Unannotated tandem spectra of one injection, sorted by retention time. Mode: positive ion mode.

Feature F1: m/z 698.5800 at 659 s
strong (>30%): 323.278 341.289 416.321 417.325
medium (5-30%): 76.040 135.117 149.134 158.082 163.149 173.134 203.183 213.170 231.177 252.163 266.178 324.278 342.292 418.328
weak (<5%): 177.129 240.160 241.198

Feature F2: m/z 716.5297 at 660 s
strong (>30%): 713.451 716.529
medium (5-30%): 460.285 461.288 714.458
weak (<5%): 714.603

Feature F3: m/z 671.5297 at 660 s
strong (>30%): 416.320 669.427 671.528
medium (5-30%): 323.279 324.282 341.288 342.290 417.324
weak (<5%): 76.038 135.120 161.133

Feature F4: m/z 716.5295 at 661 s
strong (>30%): 713.453 716.528
medium (5-30%): 460.286 461.292 714.457

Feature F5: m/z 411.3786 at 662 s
strong (>30%): 411.378
medium (5-30%): 187.124 188.128 201.139 396.353
weak (<5%): 174.112 186.119 199.121 200.126 202.144 213.141 382.339 397.358

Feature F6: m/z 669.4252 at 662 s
strong (>30%): 669.427
medium (5-30%): 341.286 416.319 417.323
weak (<5%): 95.088 158.085 159.120 163.149 177.127 213.166 229.207 311.294 320.227 323.276 342.294 667.531

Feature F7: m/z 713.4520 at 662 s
strong (>30%): 713.451
medium (5-30%): 460.285 461.287
weak (<5%): 165.089 237.083 710.171 711.512 711.585

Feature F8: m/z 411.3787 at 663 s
strong (>30%): 187.125 411.378
medium (5-30%): 188.128 201.141
weak (<5%): 173.109 174.117 186.117 199.124 213.143 396.353 397.357

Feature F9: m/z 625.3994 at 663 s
strong (>30%): 622.035 625.398
medium (5-30%): 477.994 540.015 623.037

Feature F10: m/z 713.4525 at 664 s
strong (>30%): 713.453
medium (5-30%): 460.285
weak (<5%): 461.289 643.525

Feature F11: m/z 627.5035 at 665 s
strong (>30%): 625.398 627.503
medium (5-30%): 625.543
weak (<5%): 357.284

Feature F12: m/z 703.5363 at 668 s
strong (>30%): 703.531
medium (5-30%): 419.260 700.490 700.988 701.492 701.587
weak (<5%): 355.070 701.996

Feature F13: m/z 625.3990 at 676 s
strong (>30%): 622.035 625.399
medium (5-30%): 477.998 540.010 623.039
weak (<5%): 558.023

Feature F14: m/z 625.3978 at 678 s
strong (>30%): 622.034 625.398
medium (5-30%): 540.009 623.034

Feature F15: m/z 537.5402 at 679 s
strong (>30%): 282.282
medium (5-30%): 281.298 283.286 299.309

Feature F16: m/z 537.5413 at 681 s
strong (>30%): 282.282
medium (5-30%): 281.298 283.285 299.308

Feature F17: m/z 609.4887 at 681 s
strong (>30%): 327.230 609.487
medium (5-30%): 328.235

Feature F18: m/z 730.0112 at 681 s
strong (>30%): 730.012
medium (5-30%): 460.285 685.443 686.452 726.501 727.009 727.512 728.009
weak (<5%): 165.095 233.195 327.226 609.490 727.594 728.491

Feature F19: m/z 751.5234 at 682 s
strong (>30%): 703.533 704.534 751.519
medium (5-30%): 419.257 683.506 684.511 705.543 749.021 749.523
weak (<5%): 583.474 748.515

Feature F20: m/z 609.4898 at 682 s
strong (>30%): 327.231 609.488
medium (5-30%): 328.234
weak (<5%): 329.243

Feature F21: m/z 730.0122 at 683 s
strong (>30%): 730.009
medium (5-30%): 165.096 187.035 685.436 686.437 726.503 727.012 727.499
weak (<5%): 419.268 460.287

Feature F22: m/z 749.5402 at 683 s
strong (>30%): 703.530 704.534
medium (5-30%): 419.259 705.539

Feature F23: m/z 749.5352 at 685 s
strong (>30%): 703.531 704.532
medium (5-30%): 419.256 705.536

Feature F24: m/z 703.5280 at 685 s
strong (>30%): 703.532
medium (5-30%): 419.256 420.263
weak (<5%): 233.198 355.081

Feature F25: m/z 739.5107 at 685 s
strong (>30%): 703.534 704.534
medium (5-30%): 80.949 419.258 681.550 682.538 705.538 737.567 739.508
weak (<5%): 669.422

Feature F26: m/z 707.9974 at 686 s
strong (>30%): 707.996
medium (5-30%): 419.252 420.262 704.538 704.981 705.536
weak (<5%): 81.070 625.381

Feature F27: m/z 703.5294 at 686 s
strong (>30%): 419.259 703.530
medium (5-30%): 355.078 420.263

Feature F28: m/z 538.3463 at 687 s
strong (>30%): 282.281 538.348
medium (5-30%): 256.264 281.298 283.286 299.309
weak (<5%): 186.088

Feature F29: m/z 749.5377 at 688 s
strong (>30%): 703.533 704.533
medium (5-30%): 419.257 705.537
weak (<5%): 420.261

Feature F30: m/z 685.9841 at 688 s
strong (>30%): 685.983
medium (5-30%): 682.480 682.976 683.479 683.573

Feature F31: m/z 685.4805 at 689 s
strong (>30%): 685.478
medium (5-30%): 537.366 617.512 682.476 682.563 682.984 683.461
weak (<5%): 683.639

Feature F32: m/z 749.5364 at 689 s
strong (>30%): 703.529 704.533
medium (5-30%): 419.256 705.541
weak (<5%): 420.260

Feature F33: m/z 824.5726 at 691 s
strong (>30%): 824.567
weak (<5%): 757.477

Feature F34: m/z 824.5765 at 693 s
strong (>30%): 824.566
medium (5-30%): 757.468 822.672

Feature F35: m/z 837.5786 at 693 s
strong (>30%): 837.573
medium (5-30%): 666.557 834.623
weak (<5%): 407.209 669.431 703.533 704.524 802.552 834.968

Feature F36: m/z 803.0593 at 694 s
strong (>30%): 803.059
medium (5-30%): 665.559 801.509
weak (<5%): 666.545 669.426

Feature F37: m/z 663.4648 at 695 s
strong (>30%): 663.467
medium (5-30%): 662.445 663.534

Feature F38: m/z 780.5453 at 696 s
strong (>30%): 780.541
weak (<5%): 645.494 669.436 713.440 714.445

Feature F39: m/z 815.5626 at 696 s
strong (>30%): 815.564
weak (<5%): 780.539 813.574

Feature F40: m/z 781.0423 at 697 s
strong (>30%): 781.045
medium (5-30%): 713.450
weak (<5%): 645.486 669.417 714.442 757.486 779.534

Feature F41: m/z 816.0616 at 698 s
strong (>30%): 816.062
medium (5-30%): 780.534 781.051 813.591
weak (<5%): 87.045

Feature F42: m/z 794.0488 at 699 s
strong (>30%): 794.051
weak (<5%): 581.371 625.389 713.450 759.039 792.063

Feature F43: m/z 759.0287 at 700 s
strong (>30%): 757.475 759.029
weak (<5%): 277.218 581.371 625.393 645.488 756.558

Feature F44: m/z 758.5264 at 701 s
strong (>30%): 758.527
weak (<5%): 581.378 625.384 669.416 755.549

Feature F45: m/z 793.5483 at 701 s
strong (>30%): 793.551
weak (<5%): 758.532 759.034 791.549

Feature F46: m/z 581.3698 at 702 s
strong (>30%): 581.369
weak (<5%): 579.367 579.493

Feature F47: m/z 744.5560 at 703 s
strong (>30%): 744.556
medium (5-30%): 460.282 461.287
weak (<5%): 317.213 715.012

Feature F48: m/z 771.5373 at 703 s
strong (>30%): 771.535
weak (<5%): 277.222 669.418 713.450 737.013

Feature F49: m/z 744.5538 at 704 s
strong (>30%): 744.555
medium (5-30%): 460.283 461.287
weak (<5%): 317.211 462.292

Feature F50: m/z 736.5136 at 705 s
strong (>30%): 736.512
weak (<5%): 233.194 537.335 581.363 625.395 669.424 670.428 713.459 734.031 734.555

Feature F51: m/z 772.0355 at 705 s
strong (>30%): 772.035
weak (<5%): 590.263 736.511 737.014

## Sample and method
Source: Homo sapiens
MS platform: maXis
Preparation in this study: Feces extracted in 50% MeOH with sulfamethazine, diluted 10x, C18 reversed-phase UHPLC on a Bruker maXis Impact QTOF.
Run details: material: feces; treatment: no buffer; clinical group: HIV infection with opioid and methamphetamine addiction; method: C18 RP-UHPLC, Bruker maXis Impact; extract: 50% methanol
Project: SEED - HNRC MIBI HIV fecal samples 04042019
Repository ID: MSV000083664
